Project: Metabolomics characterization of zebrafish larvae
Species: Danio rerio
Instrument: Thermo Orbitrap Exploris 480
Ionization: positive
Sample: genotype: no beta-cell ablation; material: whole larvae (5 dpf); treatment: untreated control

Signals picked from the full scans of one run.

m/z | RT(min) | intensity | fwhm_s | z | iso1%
272.101 | 5.17 | 1.5e5 | 16 | - | -
137.039 | 5.19 | 1.5e5 | 4 | - | -
98.071 | 5.20 | 9.0e4 | 4 | - | -
168.033 | 5.23 | 3.3e5 | 14 | - | -
83.060 | 5.23 | 1.5e5 | 3 | - | -
282.103 | 5.23 | 1.4e5 | 17 | - | -
82.053 | 5.24 | 6.0e5 | 8 | - | -
145.060 | 5.24 | 2.2e5 | 16 | - | -
606.370 | 5.24 | 1.4e5 | 9 | - | -
175.002 | 5.24 | 1.3e5 | 14 | - | -
584.356 | 5.24 | 1.3e5 | 11 | 2 | 50
270.106 | 5.24 | 1.3e5 | 27 | - | -
182.104 | 5.24 | 1.0e5 | 16 | - | -
281.086 | 5.24 | 9.2e4 | 13 | - | -
291.107 | 5.24 | 7.8e4 | 12 | - | -
295.066 | 5.24 | 7.4e4 | 12 | - | -
88.062 | 5.24 | 7.4e4 | 8 | - | -
145.053 | 5.25 | 6.3e5 | 19 | - | -
137.039 | 5.25 | 2.0e5 | 8 | - | -
864.553 | 5.25 | 9.7e4 | 10 | - | -
838.609 | 5.25 | 8.6e4 | 6 | - | -
139.050 | 5.25 | 7.8e4 | 15 | - | -
138.043 | 5.26 | 4.0e5 | 20 | 1 | 9
137.053 | 5.26 | 2.3e5 | 14 | - | -
78.287 | 5.31 | 1.1e5 | 14 | - | -
857.589 | 5.32 | 6.2e5 | 23 | - | -
742.539 | 5.32 | 1.5e5 | 40 | - | -
92.398 | 5.32 | 1.5e5 | 7 | - | -
628.383 | 5.32 | 1.2e5 | 5 | 2 | 81
103.087 | 5.32 | 1.1e5 | 7 | - | -
252.109 | 5.32 | 7.5e4 | 29 | - | -
282.089 | 5.33 | 7.9e5 | 13 | - | -
764.559 | 5.33 | 7.8e5 | 38 | 1 | 51
316.223 | 5.33 | 2.1e5 | 18 | - | -
144.044 | 5.33 | 1.9e5 | 21 | - | -
591.192 | 5.33 | 1.6e5 | 3 | - | -
274.088 | 5.33 | 1.4e5 | 13 | - | -
291.094 | 5.33 | 1.2e5 | 13 | - | -
202.144 | 5.33 | 1.1e5 | 33 | - | -
752.558 | 5.33 | 1.0e5 | 10 | - | -
613.173 | 5.33 | 8.4e4 | 5 | - | -
144.050 | 5.33 | 8.4e4 | 14 | - | -
781.651 | 5.33 | 7.9e4 | 14 | - | -
606.871 | 5.33 | 7.4e4 | 16 | - | -
304.300 | 5.34 | 1.7e5 | 14 | - | -
182.048 | 5.34 | 1.4e5 | 16 | - | -
432.138 | 5.34 | 1.0e5 | 10 | - | -
236.065 | 5.36 | 3.8e5 | 17 | - | -
236.062 | 5.36 | 3.1e5 | 22 | - | -
814.537 | 5.36 | 1.6e5 | 47 | - | -
650.897 | 5.36 | 1.2e5 | 4 | - | -
719.573 | 5.36 | 1.1e5 | 10 | - | -
781.485 | 5.36 | 9.2e4 | 4 | - | -
780.433 | 5.36 | 9.1e4 | 10 | - | -
545.385 | 5.36 | 8.4e4 | 4 | - | -
86.952 | 5.36 | 8.3e4 | 7 | - | -
770.569 | 5.36 | 7.6e4 | 9 | - | -
672.408 | 5.38 | 7.6e4 | 15 | - | -
82.053 | 5.39 | 5.6e5 | 8 | - | -
83.060 | 5.39 | 1.5e5 | 3 | - | -
859.600 | 5.39 | 7.7e4 | 8 | - | -
769.557 | 5.40 | 1.2e5 | 47 | - | -
88.062 | 5.40 | 7.7e4 | 16 | - | -
725.557 | 5.41 | 8.7e4 | 10 | - | -
237.075 | 5.42 | 6.1e5 | 17 | - | -
78.176 | 5.42 | 3.1e5 | 23 | - | -
263.142 | 5.42 | 2.5e5 | 14 | - | -
858.594 | 5.42 | 2.1e5 | 23 | - | -
372.116 | 5.42 | 1.4e5 | 14 | - | -
181.059 | 5.42 | 1.4e5 | 6 | - | -
650.396 | 5.42 | 1.2e5 | 7 | - | -
296.108 | 5.42 | 1.2e5 | 10 | - | -
78.287 | 5.42 | 1.2e5 | 10 | - | -
501.860 | 5.42 | 9.2e4 | 16 | - | -
90.091 | 5.42 | 7.5e4 | 39 | - | -
260.084 | 5.42 | 7.4e4 | 11 | - | -
555.167 | 5.43 | 2.0e5 | 13 | - | -
803.539 | 5.43 | 1.5e5 | 18 | - | -
727.575 | 5.46 | 1.0e5 | 23 | - | -
374.132 | 5.46 | 9.4e4 | 16 | - | -
802.535 | 5.48 | 2.1e5 | 19 | - | -
334.055 | 5.49 | 2.0e5 | 15 | - | -
198.155 | 5.49 | 1.1e5 | 29 | - | -
241.101 | 5.49 | 8.4e4 | 12 | - | -
238.073 | 5.50 | 6.0e5 | 19 | - | -
534.188 | 5.50 | 1.9e5 | 8 | - | -
300.095 | 5.50 | 1.7e5 | 5 | - | -
260.161 | 5.50 | 1.5e5 | 9 | - | -
236.058 | 5.50 | 1.3e5 | 8 | - | -
828.276 | 5.50 | 1.2e5 | 5 | - | -
208.083 | 5.50 | 1.1e5 | 16 | - | -
241.084 | 5.50 | 1.0e5 | 7 | - | -
193.060 | 5.50 | 9.7e4 | 29 | - | -
86.952 | 5.50 | 9.6e4 | 16 | - | -
221.080 | 5.50 | 9.5e4 | 30 | - | -
523.873 | 5.50 | 7.9e4 | 18 | - | -
717.526 | 5.50 | 7.9e4 | 31 | - | -
195.136 | 5.50 | 7.2e4 | 16 | - | -
273.121 | 5.54 | 3.2e5 | 22 | - | -
712.266 | 5.54 | 1.1e5 | 14 | - | -
